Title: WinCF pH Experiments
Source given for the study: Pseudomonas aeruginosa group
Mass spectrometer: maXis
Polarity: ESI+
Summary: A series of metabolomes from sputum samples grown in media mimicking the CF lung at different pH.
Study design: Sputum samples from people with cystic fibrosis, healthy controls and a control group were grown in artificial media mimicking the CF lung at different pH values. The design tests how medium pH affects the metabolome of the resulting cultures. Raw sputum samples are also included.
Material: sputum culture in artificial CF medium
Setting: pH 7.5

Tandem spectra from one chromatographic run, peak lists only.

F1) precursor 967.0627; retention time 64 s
strong (>30%): 922.0049
medium (5-30%): 178.0577 335.2499 337.8938 356.0727 454.2854 504.9039 516.1140 562.9866 577.9607 578.1327 621.1852 624.0272 624.8120 653.9120 654.0086 679.3102 680.4038 689.2052 702.0656 702.3974 713.0847 731.4669 732.8277 749.2067 807.4590 849.2365 853.7551 865.9839 866.0600 923.0125 924.0290 926.0179 927.5126

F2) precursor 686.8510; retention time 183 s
strong (>30%): 127.0810 286.1415 515.7715 544.3222 584.2690 686.8547
medium (5-30%): 112.0536 116.0701 140.0737 155.0800 240.1046 287.1488 343.1559 405.1423 407.2375 413.3496 460.9737 464.2572 467.2172 471.1483 477.7685 484.2074 500.1487 507.5958 527.2496 536.2992 544.2870 544.7863 548.6833 563.7314 569.0914 583.7952 592.8094 594.3560 678.3255 678.7863

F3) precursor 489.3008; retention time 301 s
strong (>30%): 489.2999
medium (5-30%): 91.1261 111.0395 113.0616 186.9999 209.0763 217.0757 242.2038 243.1451 251.1227 254.0957 257.0702 257.1753 267.1750 281.1757 327.1501 327.2723 331.1495 335.1259 338.2480 355.4276 375.2357 413.2656 413.9480 414.2700 415.3242 416.2749 424.0836 427.2743 450.3407 456.2444 470.2941 471.2863 472.2932 485.9412 487.3005

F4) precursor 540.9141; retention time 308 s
strong (>30%): 210.0676 352.9480 354.9456 379.0333 381.0319 540.9132
medium (5-30%): 121.0251 152.9999 182.0724 200.9558 201.9538 202.9512 211.0701 274.0302 353.9514 355.9486 380.0370 381.0745 382.0346 442.9288 444.9255 446.9236 461.9449 538.9155
weak (<5%): 181.0656 226.0629 285.0893 299.1080 334.9406 356.9412 368.9134 379.1040 382.1097 457.9449 458.9458 459.9444

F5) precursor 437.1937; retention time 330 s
strong (>30%): 437.1957
medium (5-30%): 84.0799 108.0851 109.0877 124.0297 135.0783 137.0787 146.9868 222.9254 250.8679 255.1807 261.1821 265.1031 269.0761 282.1433 285.1362 299.1811 304.1146 308.1455 352.1115 371.0047 376.8395 382.8677
weak (<5%): 119.0856 123.1259 125.9610 129.1398 197.0422 197.1677 218.1051 229.0752 299.0986 303.1259 313.1449 369.1081 391.2836

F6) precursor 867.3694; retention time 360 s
strong (>30%): 453.1671
medium (5-30%): 104.1211 119.0801 415.2108 437.1950 438.1974 454.1734 454.2510 455.1722 456.1851 487.1513 508.9672 555.1277 586.1800 606.5576
weak (<5%): 120.0855 134.0605 149.1612 266.1234 322.7856 354.1433 371.1805 401.2189 439.1929 457.0005 459.2810 496.4083 558.0635 582.2115 588.0440 600.4487 600.5023 610.7849 629.0470 733.0208 792.4753

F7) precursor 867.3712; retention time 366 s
strong (>30%): 453.1666
medium (5-30%): 437.1944 438.2008 453.2479 454.1667 454.2483 455.1681
weak (<5%): 104.0846 140.0644 194.0844 251.0505 287.7738 305.1797 313.2679 314.3174 360.1880 362.3832 401.1555 416.2081 421.9865 436.9601 437.2635 447.0441 452.9982 454.0311 454.2937 454.8235 456.7884 504.0733 511.2303 576.9622 698.3834 735.3211 763.3428 771.5533 865.6686

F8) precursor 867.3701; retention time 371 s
strong (>30%): 453.1667
medium (5-30%): 454.1697 455.1647
weak (<5%): 119.0839 437.1882 438.2000 456.1696

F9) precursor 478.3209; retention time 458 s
strong (>30%): 478.3223
medium (5-30%): 125.0723 141.0707 153.0882 165.0677 167.0709 184.0714 185.0695 207.0350 208.0716 217.2018 259.2325 276.1519 319.2207 323.2537 338.1860 434.2525 435.2538 436.2871 448.2678 448.6845
weak (<5%): 178.0576 208.9816 209.0851 210.0836 243.0708 264.2654 267.7083 285.1428 303.1515 329.2022 346.1280 449.2859 454.1495 475.3300 476.1929

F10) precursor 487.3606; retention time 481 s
strong (>30%): 487.3598
medium (5-30%): 93.0701 125.0923 137.0228 142.9445 145.1034 155.0200 163.0994 175.0835 201.1652 219.1014 225.2224 231.2071 254.1782 274.0255 275.2575 281.2391 283.1759 295.2025 297.1319 301.1958 305.1483 308.3129 321.2269 331.2148 359.2454 365.1317 365.2761 388.6613 391.3465 413.1195 425.2923 429.2820 474.4075 484.5326 485.5472

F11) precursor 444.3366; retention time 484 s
strong (>30%): 444.3363
medium (5-30%): 95.0849 117.0681 123.0751 123.1118 131.0806 137.1345 149.1370 164.9196 185.0966 209.9943 224.1824 229.0871 233.0697 239.2370 255.1456 261.1338 264.2557 272.1629 277.1273 311.3008 312.1360 315.2730 317.1747 330.0761 350.2154 352.0368 353.2088 359.1964 373.3514 389.3395 395.3518 426.3729 431.3643 442.2488 442.3282

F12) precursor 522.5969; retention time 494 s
strong (>30%): 522.5958
medium (5-30%): 86.0965 96.9137 107.0604 107.9632 133.0658 141.0872 145.0986 150.9754 167.0400 184.0757 225.1150 240.1650 254.2415 262.1112 263.1549 270.3183 279.1462 288.3000 290.2203 298.1710 308.7947 321.2411 321.2661 340.1078 374.2315 383.3539 397.3305 419.3242 443.2108 474.8102 479.3298 488.3368 488.9784 492.3997 493.2911
